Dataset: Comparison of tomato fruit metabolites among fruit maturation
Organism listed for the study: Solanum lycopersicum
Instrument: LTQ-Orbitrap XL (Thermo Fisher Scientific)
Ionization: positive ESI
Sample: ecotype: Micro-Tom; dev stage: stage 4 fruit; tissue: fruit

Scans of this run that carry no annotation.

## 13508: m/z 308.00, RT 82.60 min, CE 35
(265.20, 48) | (265.91, 43) | (280.76, 100) | (292.69, 42)

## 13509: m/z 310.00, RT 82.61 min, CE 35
(250.03, 18) | (291.74, 100) | (292.89, 12)

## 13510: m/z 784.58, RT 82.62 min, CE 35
(765.56, 100)

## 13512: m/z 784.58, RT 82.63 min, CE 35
(784.02, 100) | (785.03, 2)

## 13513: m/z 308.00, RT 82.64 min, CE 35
(186.18, 11) | (266.73, 100) | (287.99, 67) | (305.87, 8)

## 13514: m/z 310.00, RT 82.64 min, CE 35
(242.75, 30) | (250.79, 60) | (251.76, 33) | (273.82, 91) | (281.78, 29) | (292.71, 100)

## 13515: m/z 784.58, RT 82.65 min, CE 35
(502.98, 48) | (522.95, 46) | (767.35, 100)

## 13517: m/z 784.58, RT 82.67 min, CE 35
(521.89, 100)

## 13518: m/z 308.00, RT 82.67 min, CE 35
(246.05, 16) | (266.99, 30) | (279.71, 100) | (298.24, 61)

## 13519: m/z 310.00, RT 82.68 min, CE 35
(282.75, 1) | (289.33, 1) | (291.91, 1) | (306.77, 1) | (309.60, 100)

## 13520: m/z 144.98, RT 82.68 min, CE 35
(144.43, 100)

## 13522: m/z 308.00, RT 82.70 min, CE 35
(266.75, 48) | (279.83, 100) | (280.78, 55) | (287.94, 11) | (289.72, 18)

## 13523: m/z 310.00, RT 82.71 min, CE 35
(267.83, 49) | (268.79, 100) | (282.88, 60) | (283.96, 22) | (288.91, 53) | (291.94, 19) | (292.88, 58)

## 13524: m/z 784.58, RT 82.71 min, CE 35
(504.15, 96) | (738.01, 100)

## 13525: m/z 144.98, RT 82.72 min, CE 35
(144.46, 100)

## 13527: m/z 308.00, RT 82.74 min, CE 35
(279.73, 70) | (290.76, 39) | (306.06, 100)

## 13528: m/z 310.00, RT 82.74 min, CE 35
(251.81, 10) | (267.78, 22) | (281.73, 100) | (288.81, 36) | (291.86, 23)

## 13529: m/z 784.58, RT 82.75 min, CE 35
(748.92, 67) | (763.05, 75) | (766.12, 100) | (767.19, 59)

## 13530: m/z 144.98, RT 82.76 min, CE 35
(135.11, 100)

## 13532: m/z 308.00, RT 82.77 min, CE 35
(290.05, 100)

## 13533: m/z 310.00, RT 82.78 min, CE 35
(252.01, 8) | (278.87, 10) | (282.24, 100) | (289.15, 27) | (291.90, 28) | (301.78, 65)

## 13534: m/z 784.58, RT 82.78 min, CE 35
(504.08, 43) | (775.53, 100)

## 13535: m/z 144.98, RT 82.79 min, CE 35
(144.45, 100) | (145.46, 4)

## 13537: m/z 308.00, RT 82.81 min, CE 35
(280.74, 48) | (290.89, 100)

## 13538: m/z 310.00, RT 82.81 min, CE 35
(268.70, 100) | (281.75, 46) | (307.89, 45)

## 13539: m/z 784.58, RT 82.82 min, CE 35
(615.85, 66) | (737.86, 100) | (748.96, 77)

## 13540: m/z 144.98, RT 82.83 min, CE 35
(144.47, 100) | (145.47, 4)

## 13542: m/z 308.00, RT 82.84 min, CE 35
(279.72, 100) | (289.89, 91)

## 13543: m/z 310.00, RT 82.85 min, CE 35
(259.00, 48) | (269.33, 56) | (282.72, 21) | (288.89, 100)

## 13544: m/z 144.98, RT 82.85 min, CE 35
(144.45, 100) | (145.47, 4)

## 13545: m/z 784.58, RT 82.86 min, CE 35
(502.09, 59) | (540.91, 62) | (700.05, 100) | (738.00, 83) | (738.94, 62) | (766.28, 65)

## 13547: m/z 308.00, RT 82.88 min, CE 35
(266.79, 7) | (279.76, 100) | (291.05, 10) | (305.68, 5)

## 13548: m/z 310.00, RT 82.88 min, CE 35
(281.96, 41) | (283.91, 63) | (290.97, 100)

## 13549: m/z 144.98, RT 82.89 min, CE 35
(144.44, 100)

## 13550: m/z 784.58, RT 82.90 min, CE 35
(484.98, 46) | (553.36, 68) | (567.88, 47) | (585.83, 51) | (599.41, 49) | (655.95, 51) | (700.05, 100) | (730.95, 50) | (738.06, 66)

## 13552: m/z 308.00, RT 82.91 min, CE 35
(279.75, 29) | (289.81, 100)

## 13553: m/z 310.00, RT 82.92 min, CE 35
(288.88, 54) | (290.72, 6) | (291.92, 100)

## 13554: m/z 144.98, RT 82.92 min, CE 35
(144.47, 100) | (145.42, 4)

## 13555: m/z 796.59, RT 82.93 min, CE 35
(336.79, 7) | (599.05, 18) | (616.41, 11) | (617.07, 100) | (760.81, 19) | (777.82, 10) | (778.55, 11)

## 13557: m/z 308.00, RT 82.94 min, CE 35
(297.35, 100)

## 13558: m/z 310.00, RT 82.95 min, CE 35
(282.93, 19) | (291.74, 100)

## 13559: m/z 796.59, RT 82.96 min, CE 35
(336.92, 7) | (599.05, 14) | (616.98, 100) | (760.99, 12) | (777.36, 5) | (778.57, 17)

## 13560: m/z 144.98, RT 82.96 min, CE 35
(144.44, 100)

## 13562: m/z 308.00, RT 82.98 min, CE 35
(243.78, 41) | (261.31, 26) | (280.11, 100) | (287.23, 59)

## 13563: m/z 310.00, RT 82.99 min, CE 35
(251.96, 29) | (267.75, 100) | (282.79, 42)

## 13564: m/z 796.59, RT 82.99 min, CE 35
(336.78, 8) | (599.15, 13) | (616.98, 100) | (760.78, 13) | (777.63, 7) | (778.70, 16)

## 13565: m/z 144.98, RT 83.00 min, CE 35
(144.47, 100)

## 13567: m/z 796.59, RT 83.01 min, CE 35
(336.82, 8) | (599.09, 16) | (616.97, 100) | (760.93, 16) | (778.72, 12)

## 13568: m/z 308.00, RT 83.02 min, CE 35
(265.77, 30) | (279.81, 100)

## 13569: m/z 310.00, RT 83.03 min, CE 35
(267.87, 100) | (289.79, 47) | (300.15, 27)

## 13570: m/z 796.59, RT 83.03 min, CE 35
(336.93, 4) | (337.86, 5) | (599.14, 5) | (600.08, 22) | (617.21, 32) | (618.09, 100) | (761.45, 6) | (762.15, 14) | (778.80, 12) | (779.83, 12) | (796.96, 6)

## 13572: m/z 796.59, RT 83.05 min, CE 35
(336.94, 6) | (599.18, 14) | (617.00, 100) | (760.90, 12) | (777.61, 5) | (778.55, 14)

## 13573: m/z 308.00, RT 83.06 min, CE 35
(307.55, 100)

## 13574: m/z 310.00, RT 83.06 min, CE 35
(267.29, 40) | (291.79, 100)

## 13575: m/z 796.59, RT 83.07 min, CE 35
(336.77, 5) | (337.81, 4) | (600.09, 16) | (617.23, 33) | (618.16, 100) | (761.92, 19) | (779.26, 12) | (779.92, 9)

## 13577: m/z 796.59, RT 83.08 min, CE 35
(336.79, 8) | (599.07, 16) | (616.96, 100) | (761.05, 13) | (777.76, 6) | (778.70, 11)

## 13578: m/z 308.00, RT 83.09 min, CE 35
(266.71, 37) | (280.82, 77) | (287.23, 100)

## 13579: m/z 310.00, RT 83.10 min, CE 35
(266.72, 19) | (281.93, 21) | (282.89, 20) | (302.18, 100)

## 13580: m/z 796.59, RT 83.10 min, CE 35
(336.88, 6) | (599.32, 5) | (600.13, 13) | (616.98, 25) | (617.97, 100) | (762.08, 17) | (778.42, 7) | (779.16, 6) | (779.90, 16)

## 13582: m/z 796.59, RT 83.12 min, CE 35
(336.85, 7) | (599.09, 14) | (616.99, 100) | (760.93, 12) | (778.13, 11) | (779.01, 7)

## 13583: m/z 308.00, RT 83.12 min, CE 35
(272.86, 38) | (279.78, 40) | (290.85, 100) | (298.80, 77)

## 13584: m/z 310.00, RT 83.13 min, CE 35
(268.80, 91) | (274.78, 81) | (281.69, 38) | (307.82, 100)

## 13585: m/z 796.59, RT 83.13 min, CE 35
(336.83, 6) | (337.88, 5) | (600.05, 20) | (616.40, 4) | (617.25, 38) | (618.10, 100) | (761.90, 21) | (779.01, 16) | (779.89, 15) | (796.90, 5)

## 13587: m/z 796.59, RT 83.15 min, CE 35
(336.86, 9) | (599.06, 16) | (616.45, 12) | (617.12, 100) | (761.01, 14) | (777.82, 9) | (778.71, 13)

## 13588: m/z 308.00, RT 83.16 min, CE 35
(289.16, 100) | (290.94, 61) | (305.93, 34)

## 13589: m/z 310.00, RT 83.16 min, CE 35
(282.83, 100) | (292.76, 81)

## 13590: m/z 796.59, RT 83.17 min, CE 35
(336.93, 4) | (600.02, 14) | (617.06, 27) | (618.08, 100) | (761.70, 10) | (762.35, 6) | (778.19, 4) | (779.68, 17) | (796.98, 6)

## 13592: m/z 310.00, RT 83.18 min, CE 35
(250.75, 100) | (257.77, 45) | (281.03, 58) | (291.85, 89) | (292.79, 85) | (299.90, 99)

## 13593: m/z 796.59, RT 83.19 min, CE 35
(336.85, 9) | (599.13, 19) | (616.48, 26) | (617.11, 100) | (761.02, 14) | (777.85, 10) | (778.66, 13)

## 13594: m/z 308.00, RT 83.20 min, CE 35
(172.84, 74) | (265.72, 61) | (288.04, 100) | (289.82, 39)

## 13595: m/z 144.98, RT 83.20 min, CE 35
(144.46, 100)

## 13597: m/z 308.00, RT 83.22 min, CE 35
(279.35, 37) | (291.00, 100)

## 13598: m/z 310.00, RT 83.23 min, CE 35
(281.72, 100) | (292.85, 27)

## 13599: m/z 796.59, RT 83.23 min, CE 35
(336.90, 6) | (599.14, 17) | (616.98, 100) | (760.91, 14) | (778.11, 8) | (778.76, 9)
